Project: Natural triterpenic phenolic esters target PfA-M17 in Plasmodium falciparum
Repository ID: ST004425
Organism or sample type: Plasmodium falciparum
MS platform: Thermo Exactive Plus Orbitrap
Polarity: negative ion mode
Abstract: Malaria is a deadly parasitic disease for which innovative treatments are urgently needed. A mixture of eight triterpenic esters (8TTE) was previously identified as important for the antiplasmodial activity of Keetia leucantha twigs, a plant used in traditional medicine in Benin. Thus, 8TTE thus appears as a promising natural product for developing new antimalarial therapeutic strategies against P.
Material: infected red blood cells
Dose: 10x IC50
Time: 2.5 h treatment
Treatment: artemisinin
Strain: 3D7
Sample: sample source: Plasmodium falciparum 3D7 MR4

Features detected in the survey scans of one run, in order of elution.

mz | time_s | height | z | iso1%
144.967 | 566 | 7.1e5 | - | -
96.969 | 567 | 3.1e6 | - | -
197.006 | 567 | 1.5e6 | 1 | 6
100.040 | 569 | 1.2e6 | - | -
218.139 | 572 | 2.4e6 | - | -
214.180 | 573 | 2.9e6 | - | -
540.052 | 573 | 2.2e6 | 1 | 16
993.652 | 573 | 2.0e6 | 2 | 80
601.076 | 574 | 6.3e5 | 2 | 44
215.184 | 577 | 1.3e6 | - | -
218.139 | 577 | 2.8e6 | - | -
223.019 | 580 | 1.5e6 | - | -
364.117 | 581 | 7.0e5 | 1 | 14
185.042 | 584 | 2.0e6 | - | -
201.025 | 584 | 8.9e5 | - | -
194.095 | 584 | 6.2e5 | - | -
218.139 | 587 | 2.7e6 | - | -
223.019 | 587 | 2.1e6 | - | -
230.175 | 587 | 1.1e6 | - | -
320.091 | 590 | 1.6e6 | 1 | 12
215.184 | 590 | 3.9e6 | - | -
158.118 | 590 | 3.6e6 | 1 | 9
200.165 | 590 | 3.4e6 | - | -
218.139 | 593 | 2.9e6 | - | -
173.002 | 595 | 1.1e6 | 1 | 6
223.019 | 595 | 2.3e6 | - | -
178.972 | 595 | 8.3e5 | - | -
211.074 | 598 | 4.4e5 | - | -
215.184 | 598 | 4.3e6 | - | -
377.112 | 609 | 4.8e5 | 1 | 14
200.165 | 611 | 3.6e6 | - | -
223.019 | 611 | 2.2e6 | - | -
216.050 | 613 | 4.9e5 | 1 | 9
115.040 | 613 | 4.3e5 | - | -
143.034 | 614 | 5.0e5 | 1 | 7
200.165 | 617 | 3.8e6 | 1 | 12
223.019 | 617 | 2.2e6 | - | -
313.080 | 619 | 1.7e6 | 1 | 11
229.068 | 619 | 5.6e5 | 1 | 8
147.066 | 621 | 4.7e6 | 1 | 7
213.017 | 622 | 1.6e6 | - | -
200.165 | 624 | 3.8e6 | - | -
155.032 | 624 | 5.9e5 | - | -
223.019 | 625 | 2.2e6 | - | -
214.175 | 625 | 4.9e5 | - | -
214.176 | 626 | 5.0e5 | - | -
200.165 | 628 | 3.8e6 | - | -
223.019 | 628 | 2.2e6 | - | -
217.002 | 628 | 2.2e6 | - | -
310.168 | 628 | 1.0e6 | - | -
373.306 | 628 | 6.2e5 | - | -
282.168 | 628 | 5.5e5 | - | -
312.157 | 631 | 4.6e5 | - | -
378.186 | 631 | 4.3e5 | - | -
245.113 | 633 | 2.7e6 | 1 | 11
267.095 | 633 | 4.3e5 | 1 | 11
405.030 | 635 | 1.2e6 | 1 | 12
647.062 | 635 | 7.2e5 | 1 | 21
421.004 | 635 | 5.8e5 | 1 | 11
345.009 | 635 | 4.6e5 | 1 | 12
451.350 | 636 | 4.5e5 | - | -
429.368 | 639 | 7.8e5 | - | -
298.162 | 639 | 6.1e5 | 1 | 15
223.019 | 640 | 2.0e6 | - | -
218.139 | 642 | 2.0e6 | - | -
263.070 | 642 | 7.2e5 | 1 | 11
155.001 | 642 | 5.3e5 | - | -
275.201 | 643 | 1.2e6 | - | -
242.175 | 645 | 8.8e5 | 1 | 16
390.285 | 645 | 8.4e5 | - | -
274.202 | 647 | 1.0e6 | - | -
260.113 | 648 | 5.0e5 | - | -
485.133 | 649 | 1.2e6 | 1 | 21
123.021 | 649 | 4.9e5 | - | -
223.019 | 652 | 2.3e6 | - | -
262.165 | 655 | 6.2e5 | - | -
184.061 | 658 | 9.6e5 | 1 | 10
695.084 | 659 | 2.4e6 | 1 | 21
369.020 | 659 | 1.7e6 | 1 | 12
445.015 | 659 | 7.5e5 | 1 | 11
717.066 | 659 | 7.3e5 | 1 | 24
348.036 | 659 | 4.9e5 | - | -
710.095 | 659 | 4.4e5 | 1 | 28
218.139 | 660 | 2.1e6 | - | -
141.091 | 661 | 5.6e5 | - | -
217.002 | 663 | 1.9e6 | - | -
350.101 | 663 | 6.1e5 | 1 | 13
259.021 | 663 | 4.5e5 | - | -
181.009 | 665 | 7.8e5 | - | -
223.019 | 667 | 2.2e6 | - | -
127.001 | 667 | 5.0e5 | - | -
200.165 | 667 | 2.7e6 | - | -
337.043 | 668 | 9.7e5 | 1 | 11
129.055 | 669 | 1.1e6 | 1 | 7
216.159 | 670 | 1.2e6 | 1 | 12
173.129 | 670 | 8.2e5 | 1 | 9
262.129 | 670 | 7.5e5 | - | -
218.139 | 671 | 3.5e6 | - | -
310.168 | 671 | 4.9e5 | 1 | 13
200.165 | 672 | 2.5e6 | - | -
